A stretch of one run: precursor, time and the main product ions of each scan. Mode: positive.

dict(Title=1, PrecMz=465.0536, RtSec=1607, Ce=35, peak_list=[(283.1085,0.128),(343.1209,0.085),(375.1339,0.149),(393.2946,0.055),(401.1198,0.031),(403.1425,0.096),(419.2367,0.175),(421.1278,1.000),(429.1234,0.031),(437.1258,0.049),(447.2047,0.286)])

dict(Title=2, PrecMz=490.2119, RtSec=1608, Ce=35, peak_list=[(248.9365,0.053),(251.1246,0.031),(265.0781,0.081),(277.0215,0.049),(294.1914,0.072),(318.8812,0.065),(342.1456,1.000),(343.2269,0.405),(356.2843,0.031),(358.8168,0.090),(360.2046,0.172),(408.6838,0.031),(424.4860,0.064),(441.5016,0.095),(469.5089,0.079)])

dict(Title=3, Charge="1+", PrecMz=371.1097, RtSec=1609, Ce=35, peak_list=[(190.9431,0.063),(208.9673,1.000),(353.0686,0.063),(355.2103,0.035)])

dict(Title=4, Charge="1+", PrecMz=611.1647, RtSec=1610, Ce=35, peak_list=[(319.0833,0.254),(449.1100,1.000),(481.1174,0.073),(593.1274,0.053)])

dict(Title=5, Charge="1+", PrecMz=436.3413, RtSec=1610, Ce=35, peak_list=[(303.9344,0.030),(391.1426,1.000),(418.3503,0.049)])

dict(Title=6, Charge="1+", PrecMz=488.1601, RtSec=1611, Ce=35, peak_list=[(231.0343,0.142),(248.9529,1.000),(294.6947,0.050),(388.9160,0.067),(406.2708,0.322),(406.9400,0.519),(424.2925,0.170),(424.9317,0.637),(479.2047,0.044)])

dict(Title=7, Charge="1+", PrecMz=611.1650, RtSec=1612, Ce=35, peak_list=[(319.1524,0.201),(449.1072,1.000),(481.1881,0.063),(593.1241,0.034)])

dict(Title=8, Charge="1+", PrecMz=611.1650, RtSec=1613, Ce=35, peak_list=[(319.1187,0.218),(320.1514,0.197),(449.1778,0.658),(450.2273,1.000),(481.1096,0.071),(482.1501,0.110),(594.2399,0.038)])

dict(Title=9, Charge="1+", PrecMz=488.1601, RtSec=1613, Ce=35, peak_list=[(231.0513,0.160),(248.9703,1.000),(294.9450,0.085),(358.2054,0.031),(388.4745,0.123),(406.7967,0.605),(424.8270,0.617),(469.3492,0.076)])

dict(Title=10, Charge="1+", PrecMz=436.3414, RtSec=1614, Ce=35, peak_list=[(362.7493,0.035),(390.0872,0.044),(391.1498,1.000),(405.0934,0.037),(418.1629,0.033)])

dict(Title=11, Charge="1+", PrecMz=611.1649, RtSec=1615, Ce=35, peak_list=[(319.0222,0.274),(449.0547,1.000),(481.0816,0.077)])

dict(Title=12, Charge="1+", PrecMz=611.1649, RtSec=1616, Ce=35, peak_list=[(319.1002,0.171),(320.1556,0.187),(449.1392,0.587),(450.1972,1.000),(481.0961,0.045),(482.1409,0.098),(594.3547,0.036)])

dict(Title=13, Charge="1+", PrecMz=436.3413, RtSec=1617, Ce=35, peak_list=[(391.1842,1.000),(427.6570,0.034)])

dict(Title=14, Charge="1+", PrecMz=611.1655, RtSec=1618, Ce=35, peak_list=[(319.0850,0.168),(320.1132,0.164),(449.1575,0.616),(450.1580,1.000),(481.2051,0.055),(482.2224,0.053)])

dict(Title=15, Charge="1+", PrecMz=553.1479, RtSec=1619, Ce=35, peak_list=[(170.9652,0.041),(261.1347,0.088),(390.4199,0.116),(391.1208,1.000),(535.2676,0.050)])

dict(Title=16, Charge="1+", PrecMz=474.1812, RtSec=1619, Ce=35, peak_list=[(248.9933,0.089),(374.8000,0.170),(383.2590,0.030),(384.3299,0.071),(386.2804,0.033),(393.0553,0.288),(410.7745,1.000),(427.9314,0.034),(455.3419,0.066),(456.2215,0.169)])

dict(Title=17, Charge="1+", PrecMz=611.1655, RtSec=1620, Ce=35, peak_list=[(319.1874,0.089),(320.1838,0.077),(321.0695,0.211),(449.1255,0.257),(450.2033,0.318),(451.2496,1.000),(482.1677,0.061),(483.1746,0.105)])

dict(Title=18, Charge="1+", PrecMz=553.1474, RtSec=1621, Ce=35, peak_list=[(170.9734,0.050),(261.1220,0.096),(390.3533,0.101),(391.1103,1.000),(535.2096,0.056)])

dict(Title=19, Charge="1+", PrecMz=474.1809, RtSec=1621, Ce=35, peak_list=[(230.9625,0.039),(249.0408,0.037),(356.7475,0.033),(374.8588,0.115),(393.0605,0.464),(410.1196,0.057),(410.8804,1.000),(456.2185,0.080)])

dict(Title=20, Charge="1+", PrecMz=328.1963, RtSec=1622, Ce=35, peak_list=[(102.8671,0.040),(120.9465,1.000),(157.0246,0.051),(282.7466,0.058),(286.9383,0.109),(310.2239,0.082)])

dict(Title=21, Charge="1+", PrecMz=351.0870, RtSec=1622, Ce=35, peak_list=[(170.9399,0.116),(188.9526,1.000)])

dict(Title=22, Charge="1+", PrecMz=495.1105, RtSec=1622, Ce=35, peak_list=[(333.1113,0.043),(365.2874,0.053),(441.2338,0.046),(451.2562,1.000),(477.3122,0.118)])

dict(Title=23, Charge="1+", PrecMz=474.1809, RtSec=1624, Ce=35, peak_list=[(231.0025,0.069),(248.7696,0.079),(374.7618,0.120),(392.4781,0.115),(393.1117,0.447),(410.3843,0.297),(410.9988,1.000),(455.5215,0.063),(456.4263,0.070)])

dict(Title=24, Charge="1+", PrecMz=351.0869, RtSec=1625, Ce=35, peak_list=[(171.0584,0.124),(188.9303,1.000)])

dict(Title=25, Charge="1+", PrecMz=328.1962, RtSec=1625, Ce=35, peak_list=[(102.9758,0.070),(120.9227,1.000),(251.7932,0.035),(282.7266,0.121),(286.9734,0.051),(304.6893,0.057),(307.2432,0.031),(310.1345,0.172),(311.1011,0.072),(318.6583,0.032),(319.3354,0.032)])

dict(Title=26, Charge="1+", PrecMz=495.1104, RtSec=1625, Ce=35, peak_list=[(319.2937,0.050),(365.2694,0.038),(451.2078,1.000),(459.1757,0.043),(477.2853,0.141)])

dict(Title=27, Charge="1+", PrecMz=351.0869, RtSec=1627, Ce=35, peak_list=[(170.8958,0.121),(188.9401,1.000)])

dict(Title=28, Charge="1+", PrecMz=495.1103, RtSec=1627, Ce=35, peak_list=[(311.1868,0.032),(319.1536,0.067),(365.1783,0.059),(449.1547,0.035),(451.2534,1.000),(477.1677,0.114)])

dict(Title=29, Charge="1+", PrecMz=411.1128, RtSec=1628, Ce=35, peak_list=[(215.1137,0.051),(231.0124,0.153),(245.0558,0.039),(246.9305,0.105),(248.9668,0.048),(263.1816,0.091),(271.2485,0.047),(278.9771,0.034),(281.1375,0.034),(309.3129,0.034),(346.1441,0.168),(365.1498,0.046),(374.9918,0.077),(393.0596,1.000),(401.2428,0.071),(401.9919,0.080)])

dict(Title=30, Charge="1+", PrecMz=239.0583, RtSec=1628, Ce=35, peak_list=[(100.9726,0.057),(132.9560,0.050),(221.0056,1.000)])

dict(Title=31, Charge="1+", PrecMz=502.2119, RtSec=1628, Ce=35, peak_list=[(231.0348,0.560),(248.9099,0.564),(271.0314,0.081),(276.0947,0.123),(287.1397,0.150),(318.0157,0.069),(374.9539,0.341),(376.8019,0.075),(392.8513,1.000),(410.9913,0.603),(412.2876,0.098),(414.2278,0.113),(421.2478,0.126),(458.2429,0.187),(465.5038,0.069),(470.5678,0.118),(483.3079,0.069),(484.2055,0.204)])

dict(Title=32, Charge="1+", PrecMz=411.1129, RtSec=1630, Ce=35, peak_list=[(231.0259,0.159),(249.0614,0.137),(295.2757,0.057),(310.9764,0.031),(324.9088,0.035),(330.3071,0.071),(346.2189,0.041),(365.3463,0.117),(374.8132,0.054),(392.3379,0.141),(393.0658,1.000),(402.3144,0.042)])

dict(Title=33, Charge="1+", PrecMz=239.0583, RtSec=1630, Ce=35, peak_list=[(100.9831,0.053),(132.8856,0.045),(221.0202,1.000)])

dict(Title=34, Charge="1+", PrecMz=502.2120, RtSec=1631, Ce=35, peak_list=[(212.8669,0.063),(231.0182,0.588),(248.9005,0.316),(253.2574,0.072),(276.0006,0.042),(287.1004,0.053),(293.2887,0.073),(346.3108,0.067),(356.6584,0.084),(375.2389,0.068),(392.8896,1.000),(401.2821,0.063),(404.2453,0.073),(411.0247,0.317),(412.0139,0.053),(483.1583,0.134),(484.1816,0.292)])

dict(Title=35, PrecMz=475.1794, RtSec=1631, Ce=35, peak_list=[(231.0979,0.123),(248.9244,0.051),(374.9203,0.138),(376.0482,0.094),(392.9648,0.388),(393.9441,0.128),(410.8182,1.000),(411.9353,0.439),(457.1568,0.096)])

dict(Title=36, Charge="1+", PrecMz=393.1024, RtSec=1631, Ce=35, peak_list=[(126.8973,0.088),(148.9677,0.449),(150.0260,0.114),(167.0268,0.066),(231.0700,1.000),(242.7361,0.048),(245.1627,0.079),(258.8619,0.043),(259.9975,0.034),(280.0919,0.074),(331.0492,0.036),(333.3572,0.039),(339.3938,0.050),(347.0547,0.315),(352.2634,0.059),(375.1524,0.681)])

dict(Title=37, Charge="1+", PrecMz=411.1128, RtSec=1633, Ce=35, peak_list=[(167.1092,0.034),(230.9782,0.174),(231.8143,0.040),(245.0094,0.057),(249.1918,0.032),(263.1983,0.241),(329.1218,0.034),(338.9269,0.040),(346.2920,0.141),(348.6539,0.044),(351.0028,0.046),(365.0453,0.079),(374.8070,0.049),(392.9873,1.000),(402.2283,0.058)])

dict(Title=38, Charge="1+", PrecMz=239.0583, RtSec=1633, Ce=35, peak_list=[(100.8910,0.053),(132.8748,0.053),(220.9898,1.000)])

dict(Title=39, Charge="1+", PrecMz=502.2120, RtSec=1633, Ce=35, peak_list=[(230.9629,0.686),(249.0286,0.462),(287.1665,0.065),(294.3580,0.070),(314.2659,0.082),(330.1276,0.122),(340.1774,0.094),(367.0515,0.059),(374.9640,0.225),(383.9495,0.076),(385.2193,0.099),(393.1022,1.000),(406.7917,0.145),(410.9706,0.354),(412.2996,0.111),(435.4686,0.093),(456.3501,0.147),(483.3776,0.121)])

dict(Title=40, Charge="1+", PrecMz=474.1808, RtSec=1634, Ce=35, peak_list=[(230.9869,0.057),(248.8747,0.055),(374.8861,0.131),(375.6594,0.061),(392.9511,0.480),(394.0274,0.261),(410.3637,0.170),(410.9772,1.000),(411.9498,0.490),(438.9274,0.031),(457.1143,0.112)])

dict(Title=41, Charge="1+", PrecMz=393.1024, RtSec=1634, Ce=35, peak_list=[(148.9684,0.211),(149.9645,0.078),(167.0201,0.079),(228.9583,0.047),(231.0781,0.877),(249.1397,0.071),(262.9945,0.040),(277.2450,0.038),(279.9563,0.043),(304.6938,0.051),(307.2496,0.036),(318.8013,0.043),(335.3716,0.054),(338.7350,0.053),(347.0366,0.286),(349.1482,0.058),(374.0232,0.064),(375.1875,1.000)])

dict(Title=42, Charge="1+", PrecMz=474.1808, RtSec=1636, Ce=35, peak_list=[(231.0266,0.065),(248.9127,0.045),(374.4478,0.038),(375.0620,0.116),(375.9788,0.046),(392.9720,0.404),(393.9878,0.185),(410.2157,0.120),(410.9036,1.000),(411.9376,0.454),(439.1233,0.038),(457.1124,0.102)])

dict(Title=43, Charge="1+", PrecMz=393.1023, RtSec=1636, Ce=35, peak_list=[(126.9768,0.084),(148.9509,0.335),(149.9899,0.126),(167.0595,0.055),(230.9853,0.925),(245.0376,0.101),(261.2074,0.080),(278.9368,0.103),(301.1879,0.047),(307.1519,0.056),(311.2462,0.042),(319.2585,0.040),(327.6798,0.052),(347.1044,0.354),(348.9523,0.058),(357.1317,0.123),(363.1434,0.075),(375.1839,1.000)])

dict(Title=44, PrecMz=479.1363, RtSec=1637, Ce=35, peak_list=[(393.3003,0.086),(435.2393,1.000)])

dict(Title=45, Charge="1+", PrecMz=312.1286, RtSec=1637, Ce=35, peak_list=[(248.9857,1.000),(294.7050,0.264)])

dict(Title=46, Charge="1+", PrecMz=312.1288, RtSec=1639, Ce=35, peak_list=[(230.9983,0.031),(248.9839,1.000),(294.1950,0.035),(294.8376,0.271)])

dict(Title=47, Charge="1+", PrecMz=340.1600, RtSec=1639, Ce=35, peak_list=[(174.0883,0.146),(177.0885,0.234),(192.0150,0.209),(234.0649,0.073),(252.2834,0.191),(267.2696,0.106),(275.7283,0.154),(278.1963,0.105),(293.2850,0.221),(321.8739,0.712),(323.1237,1.000),(328.0934,0.145),(331.3104,0.525)])

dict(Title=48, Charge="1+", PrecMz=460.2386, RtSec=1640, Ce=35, peak_list=[(178.1782,0.107),(194.8343,0.044),(203.1825,0.048),(211.0510,0.048),(240.8055,0.062),(247.1244,1.000),(248.1474,0.277),(341.9155,0.052),(344.3265,0.102),(345.1761,0.289),(346.0939,0.076),(378.7865,0.098),(379.7588,0.060),(393.3034,0.098),(416.2502,0.292),(437.8103,0.052),(442.3533,0.070),(451.1648,0.270)])

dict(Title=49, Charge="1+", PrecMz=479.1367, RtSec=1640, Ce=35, peak_list=[(393.2935,0.055),(435.2115,1.000)])

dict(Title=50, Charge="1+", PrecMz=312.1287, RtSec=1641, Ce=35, peak_list=[(248.9147,1.000),(294.3092,0.067),(294.9119,0.184)])

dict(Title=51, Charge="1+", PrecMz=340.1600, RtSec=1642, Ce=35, peak_list=[(182.2205,0.098),(189.0464,0.114),(191.7939,0.098),(207.1593,0.074),(250.9926,0.074),(252.8392,0.106),(263.2172,0.105),(293.9030,0.066),(298.8274,0.138),(303.3033,0.122),(305.1277,0.175),(308.1819,0.121),(321.2116,0.239),(322.1066,1.000),(323.1796,0.554),(330.3409,0.265),(331.0151,0.120)])

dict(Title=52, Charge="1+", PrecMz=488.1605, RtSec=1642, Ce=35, peak_list=[(213.0622,0.034),(231.0355,0.297),(248.8458,0.154),(276.9709,0.417),(302.9652,0.108),(312.1635,0.046),(320.8589,0.065),(324.9754,0.045),(357.0792,0.049),(358.2170,0.036),(389.0306,0.384),(406.9538,0.679),(424.2630,0.127),(424.9497,1.000),(442.2203,0.034)])

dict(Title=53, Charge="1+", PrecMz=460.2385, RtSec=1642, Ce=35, peak_list=[(133.0348,0.062),(223.0556,0.084),(247.1493,1.000),(248.2398,0.160),(252.8085,0.359),(258.2803,0.056),(280.0418,0.067),(309.3377,0.062),(336.1674,0.084),(345.3913,0.116),(352.3216,0.045),(357.1687,0.051),(395.0534,0.266),(395.8889,0.073),(414.8843,0.256),(416.4226,0.083),(417.0459,0.140),(442.1407,0.093)])

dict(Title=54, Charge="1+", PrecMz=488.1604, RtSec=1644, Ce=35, peak_list=[(230.9194,0.343),(248.9581,0.251),(261.0050,0.035),(276.9619,0.565),(302.7227,0.080),(312.1926,0.050),(321.0508,0.067),(357.0758,0.043),(389.0142,0.252),(406.4648,0.311),(407.1325,0.595),(424.3469,0.132),(424.9960,1.000),(470.3053,0.043)])

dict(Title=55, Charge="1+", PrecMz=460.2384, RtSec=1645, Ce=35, peak_list=[(165.9536,0.081),(175.1836,0.046),(177.9538,0.206),(192.8994,0.081),(214.1486,0.089),(241.0857,0.067),(247.1509,1.000),(248.2259,0.199),(345.3976,0.498),(346.1324,0.276),(359.9376,0.067),(368.1763,0.389),(393.2453,0.103),(407.2372,0.089),(416.1747,0.190),(442.2516,0.199),(446.1898,0.133)])

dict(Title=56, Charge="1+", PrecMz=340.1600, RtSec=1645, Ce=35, peak_list=[(187.1792,0.112),(195.0870,0.123),(204.1133,0.089),(248.9027,0.155),(254.1932,0.176),(295.3332,0.122),(298.9343,0.112),(316.8026,0.133),(321.2268,0.229),(322.3697,1.000),(323.1420,0.889),(325.1740,0.199)])

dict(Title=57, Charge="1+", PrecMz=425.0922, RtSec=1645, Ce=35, peak_list=[(131.1009,0.126),(231.0001,0.260),(248.8497,0.187),(277.0804,0.856),(301.0601,0.065),(311.3817,0.064),(315.2268,0.069),(347.3016,0.128),(350.9834,0.141),(358.9792,0.181),(369.3914,0.074),(379.0403,0.174),(379.8939,0.108),(389.2121,0.112),(390.2917,0.112),(395.2983,0.059),(398.1003,0.103),(407.0903,1.000)])

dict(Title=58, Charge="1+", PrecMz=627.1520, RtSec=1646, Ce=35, peak_list=[(198.2103,0.420),(346.1823,0.536),(347.0321,0.710),(422.9081,0.545),(447.1015,0.710),(464.4887,0.550),(465.3480,0.710),(491.3428,0.586),(497.4232,1.000),(508.1475,0.422),(523.3164,0.545),(609.4688,0.792)])

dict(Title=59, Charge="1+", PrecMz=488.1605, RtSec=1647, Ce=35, peak_list=[(230.9803,0.345),(248.9336,0.212),(258.9585,0.031),(260.9021,0.036),(276.9805,0.438),(303.0265,0.070),(312.1806,0.036),(320.7521,0.062),(388.9968,0.292),(406.4628,0.170),(407.0878,0.554),(424.8999,1.000)])

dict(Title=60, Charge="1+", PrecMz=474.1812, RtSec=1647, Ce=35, peak_list=[(230.9824,0.067),(248.7448,0.056),(374.9117,0.202),(392.4466,0.094),(393.1001,0.552),(410.4369,0.412),(411.0397,1.000),(455.2883,0.060),(456.1868,0.119)])

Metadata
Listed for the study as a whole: Petroselinum crispum, blank sample
Mass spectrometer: LTQ-FT (Thermo Fisher Scientific)
Sample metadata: cultivar: Paramount; treatment: cultivation shelf grown, 15N labeled; organism: Petroselinum crispum; tissue: root
Dataset: LC-MS analysis of parsley
